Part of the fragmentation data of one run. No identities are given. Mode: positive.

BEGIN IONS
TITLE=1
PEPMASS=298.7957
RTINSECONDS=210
115.053 261
118.074 228
127.107 250
130.065 290
132.082 999
140.914 224
152.158 287
159.089 224
170.063 665
171.059 228
176.992 228
191.074 242
196.036 228
232.927 320
238.927 231
241.104 261
244.109 316
258.173 239
258.944 235
281.119 253
290.244 228
295.120 287
END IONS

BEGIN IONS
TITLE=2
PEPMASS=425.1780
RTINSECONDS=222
116.073 132
141.108 162
223.166 143
244.114 128
276.100 128
284.097 130
285.107 173
289.090 239
298.097 999
298.159 145
299.111 149
300.102 135
310.135 130
311.093 203
314.111 158
319.139 145
321.130 154
323.076 130
325.959 137
332.133 203
405.668 126
422.146 130
END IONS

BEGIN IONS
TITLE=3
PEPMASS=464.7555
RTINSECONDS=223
102.057 223
116.069 999
136.074 175
145.064 179
170.058 195
176.109 198
187.087 172
241.117 230
244.111 191
245.101 236
262.921 191
285.122 236
286.133 166
292.929 179
318.876 217
351.155 169
396.009 204
422.133 175
426.088 163
433.155 179
439.023 172
463.177 198
END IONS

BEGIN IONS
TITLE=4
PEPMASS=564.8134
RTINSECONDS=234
159.094 204
169.089 176
201.098 164
215.142 999
216.161 167
226.955 148
227.126 148
263.142 182
267.074 155
284.150 148
298.133 229
333.166 164
367.840 173
382.674 176
401.219 179
413.238 189
457.737 148
460.231 161
484.218 182
496.948 152
537.342 161
550.234 145
END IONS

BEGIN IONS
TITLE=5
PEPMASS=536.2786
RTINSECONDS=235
128.040 115
136.003 97
142.055 93
145.103 100
156.059 121
159.084 88
161.134 103
166.131 109
175.111 96
180.146 99
185.039 144
202.066 999
203.064 193
215.150 85
282.917 102
299.207 91
347.948 84
360.676 91
435.278 84
518.260 93
520.290 96
536.275 91
END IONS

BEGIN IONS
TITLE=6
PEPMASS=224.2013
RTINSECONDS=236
93.068 46
101.948 106
118.111 40
126.966 43
128.983 41
139.115 43
154.140 41
160.988 51
161.053 44
162.126 54
171.088 44
176.960 53
181.181 49
186.158 45
188.954 41
201.185 46
208.205 69
209.196 46
211.189 55
215.194 79
222.189 74
224.201 999
END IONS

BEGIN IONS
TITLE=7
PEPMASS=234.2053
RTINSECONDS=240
97.989 259
99.988 154
100.990 156
108.084 218
119.084 148
124.113 234
131.084 151
138.128 151
152.062 145
152.947 178
158.051 156
158.929 156
159.951 170
161.915 140
163.026 140
175.143 191
176.958 170
182.150 172
191.116 143
200.134 242
212.951 175
225.198 999
END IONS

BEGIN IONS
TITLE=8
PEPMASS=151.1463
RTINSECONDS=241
84.079 39
96.080 59
103.053 51
108.077 44
112.114 99
112.130 56
113.116 50
115.070 56
120.074 87
120.090 62
121.136 49
122.091 50
128.024 46
132.009 59
134.019 47
134.098 185
134.944 53
135.105 999
136.107 42
137.006 37
137.108 44
140.964 42
END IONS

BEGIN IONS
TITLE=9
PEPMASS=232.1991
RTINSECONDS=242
97.991 47
127.136 58
133.118 50
144.093 47
144.138 61
147.126 42
152.148 42
163.037 47
194.193 51
195.181 130
196.176 44
208.052 47
208.205 98
209.196 999
210.187 138
210.259 44
210.947 64
223.192 250
223.220 47
224.201 47
227.189 47
232.198 117
END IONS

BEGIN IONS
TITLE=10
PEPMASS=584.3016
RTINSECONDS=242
142.057 146
159.091 214
171.063 157
211.106 157
241.129 243
270.104 146
274.122 248
302.149 999
302.679 162
303.155 426
304.152 180
433.743 165
436.520 204
468.257 154
482.256 157
482.749 194
488.222 167
545.943 152
561.245 154
581.282 180
581.780 175
582.307 154
END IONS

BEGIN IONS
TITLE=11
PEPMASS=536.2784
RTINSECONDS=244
135.002 166
152.055 156
156.059 325
159.090 211
162.113 190
185.047 159
202.066 999
203.065 273
204.076 161
204.900 154
211.143 154
225.097 154
239.112 154
287.184 156
308.985 164
325.219 146
389.223 161
502.264 161
515.200 148
518.276 330
519.259 270
534.264 221
END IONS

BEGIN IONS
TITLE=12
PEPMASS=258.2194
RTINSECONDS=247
109.103 766
112.109 821
115.034 616
119.082 643
124.993 807
127.034 862
130.929 848
134.945 807
135.114 835
140.004 903
146.998 780
149.041 794
160.919 616
166.925 684
179.138 657
182.040 876
183.102 985
194.945 780
195.118 671
219.943 999
224.983 698
227.093 890
END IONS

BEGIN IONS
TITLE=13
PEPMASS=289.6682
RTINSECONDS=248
95.049 99
117.073 94
127.082 102
129.065 173
133.883 101
137.062 155
141.048 301
143.036 91
145.101 93
147.034 118
155.064 999
156.066 162
159.964 104
163.114 156
176.040 94
198.105 113
199.053 591
200.120 257
221.111 93
223.083 97
225.034 91
244.115 606
END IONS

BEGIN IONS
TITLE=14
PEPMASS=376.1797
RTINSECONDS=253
95.087 215
105.067 195
117.070 333
121.100 373
128.071 266
131.084 420
137.080 219
143.087 209
145.102 232
147.131 235
162.128 205
168.983 195
187.149 336
204.173 999
221.899 205
222.184 205
224.164 202
243.040 205
278.215 242
312.086 195
312.163 205
335.937 198
END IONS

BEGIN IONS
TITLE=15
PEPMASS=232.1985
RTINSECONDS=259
99.987 159
113.085 133
139.987 140
143.058 156
155.123 130
161.106 187
163.026 143
163.151 135
171.041 135
175.146 148
189.044 138
190.157 143
194.185 278
194.940 172
200.182 159
208.206 174
209.193 999
210.185 247
215.085 140
222.192 135
223.196 466
224.195 190
END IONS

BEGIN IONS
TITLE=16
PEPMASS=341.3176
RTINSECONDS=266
94.064 174
95.086 189
97.097 189
107.088 153
111.115 189
121.102 189
124.111 289
125.116 156
141.049 156
151.136 180
164.951 236
165.168 147
192.083 153
194.196 180
224.926 206
247.090 192
248.948 156
250.257 999
251.255 307
267.279 156
270.186 156
335.124 153
END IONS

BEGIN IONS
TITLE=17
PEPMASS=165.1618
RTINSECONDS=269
91.052 185
92.065 220
93.076 170
94.069 135
96.076 179
97.103 226
98.097 141
101.057 157
101.949 201
103.956 145
107.088 154
109.099 295
111.075 179
111.100 135
111.116 185
112.079 145
112.112 999
113.110 283
125.987 145
130.061 141
131.064 170
135.148 166
END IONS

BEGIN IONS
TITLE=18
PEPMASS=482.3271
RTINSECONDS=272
107.994 96
114.052 105
115.074 84
121.104 102
125.022 91
152.079 145
173.085 118
181.096 86
209.095 109
220.135 95
301.144 78
305.157 100
306.041 103
346.232 89
393.243 82
397.286 91
413.251 86
435.252 145
464.327 87
465.322 112
477.894 112
482.329 999
END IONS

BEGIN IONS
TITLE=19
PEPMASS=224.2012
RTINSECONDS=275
99.945 177
99.977 215
101.950 186
111.062 212
119.082 164
140.964 215
141.963 183
142.977 556
143.959 157
144.097 218
147.116 157
151.114 193
152.072 164
166.023 177
174.039 157
176.984 337
182.166 154
188.096 177
202.967 180
215.194 170
222.225 167
224.200 999
END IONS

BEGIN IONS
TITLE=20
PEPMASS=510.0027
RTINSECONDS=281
131.091 277
158.964 232
204.103 267
253.066 222
324.666 267
374.685 242
395.158 257
399.697 348
423.238 318
427.700 414
456.246 625
457.257 424
464.905 277
464.961 283
474.261 999
475.264 333
488.282 308
497.774 313
502.755 242
504.261 348
505.284 232
507.282 237
END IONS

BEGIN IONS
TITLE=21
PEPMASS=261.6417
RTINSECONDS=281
105.072 889
110.106 719
127.037 999
152.072 670
178.957 840
183.134 731
190.962 658
192.110 828
196.039 840
198.956 682
204.103 779
213.127 999
216.922 755
217.028 694
222.132 755
231.150 792
244.134 682
246.233 694
END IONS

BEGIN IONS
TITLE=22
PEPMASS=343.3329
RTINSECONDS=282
95.089 83
100.989 68
107.088 81
111.117 80
133.994 71
135.118 73
139.108 69
146.928 76
147.114 69
184.207 217
189.091 77
231.144 71
244.139 87
252.268 999
253.270 104
254.064 106
255.157 80
266.279 139
269.298 126
298.109 69
301.195 87
319.263 71
END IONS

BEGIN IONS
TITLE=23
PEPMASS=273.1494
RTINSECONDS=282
99.985 237
105.069 228
107.085 344
113.986 598
133.102 261
140.015 199
159.113 266
160.122 251
161.130 254
181.975 199
204.123 240
207.105 273
213.118 287
222.135 581
223.113 216
231.140 513
235.129 413
244.132 999
253.135 657
271.186 261
END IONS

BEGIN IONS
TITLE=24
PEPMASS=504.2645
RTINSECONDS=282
114.094 94
142.948 94
155.063 84
170.087 109
185.075 86
199.020 119
241.095 81
247.096 119
270.159 92
274.142 96
276.996 106
338.180 79
366.947 99
430.293 99
443.957 92
455.313 91
470.306 86
486.248 161
487.246 81
488.292 94
502.215 87
504.262 999
END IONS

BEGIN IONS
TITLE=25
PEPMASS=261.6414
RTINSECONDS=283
112.994 877
119.088 846
122.023 707
154.079 477
156.099 861
163.968 677
166.940 846
171.114 892
173.090 630
174.160 999
192.997 830
194.185 769
204.027 723
205.148 492
210.961 600
213.135 999
222.127 738
224.131 861
238.946 922
244.133 938
253.133 723
254.220 954
END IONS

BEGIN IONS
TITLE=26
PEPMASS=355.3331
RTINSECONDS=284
109.101 267
123.120 115
124.005 111
124.116 352
125.113 141
125.129 109
133.099 113
137.127 109
147.053 111
147.082 130
194.998 141
197.919 117
211.239 132
212.241 122
237.092 120
238.012 145
278.285 999
279.286 243
286.066 111
287.110 115
296.325 128
338.300 329
END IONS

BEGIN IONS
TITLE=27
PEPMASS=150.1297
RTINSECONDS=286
91.057 48
93.001 30
93.082 38
104.052 63
105.065 38
106.066 88
108.077 39
118.050 46
119.066 58
120.081 158
121.084 36
122.098 48
132.091 53
133.088 42
133.941 53
134.096 234
135.104 999
136.106 249
138.103 41
150.127 164
END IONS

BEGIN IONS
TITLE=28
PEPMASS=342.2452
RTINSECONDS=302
97.105 204
100.114 228
107.084 245
111.997 196
113.121 200
121.101 249
123.082 269
132.102 440
145.102 294
146.117 999
151.079 241
160.120 216
161.099 253
221.111 204
222.139 216
244.114 314
265.013 241
282.937 204
299.068 228
300.150 249
302.226 200
309.206 245
END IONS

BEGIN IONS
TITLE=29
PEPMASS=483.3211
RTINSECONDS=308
96.084 67
158.084 78
162.126 205
164.925 78
183.064 72
188.145 84
193.124 73
208.135 84
233.138 87
235.131 75
237.104 76
243.185 70
264.168 73
298.188 75
300.176 84
314.199 81
365.235 132
408.281 155
409.219 82
454.197 73
465.304 100
483.321 999
END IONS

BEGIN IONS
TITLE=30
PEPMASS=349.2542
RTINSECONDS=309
91.056 114
97.068 124
100.113 595
121.102 243
122.069 122
133.103 133
143.081 106
146.118 999
147.114 108
149.131 110
150.068 117
155.067 169
203.109 105
204.932 108
205.162 122
207.986 119
256.260 172
261.149 122
284.243 117
292.364 119
342.936 145
347.172 209
END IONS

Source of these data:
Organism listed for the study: Scleractinia
Mass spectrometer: maXis
Preparation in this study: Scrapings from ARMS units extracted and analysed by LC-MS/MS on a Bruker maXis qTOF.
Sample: method: maXis qTOF LC-MS; material: ARMS unit scrapings; setting: coral reef with pH gradient, Papua New Guinea
Data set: Papua New Guinea pH gradient ARMS
Keywords: marine, coral, ARMS
MassIVE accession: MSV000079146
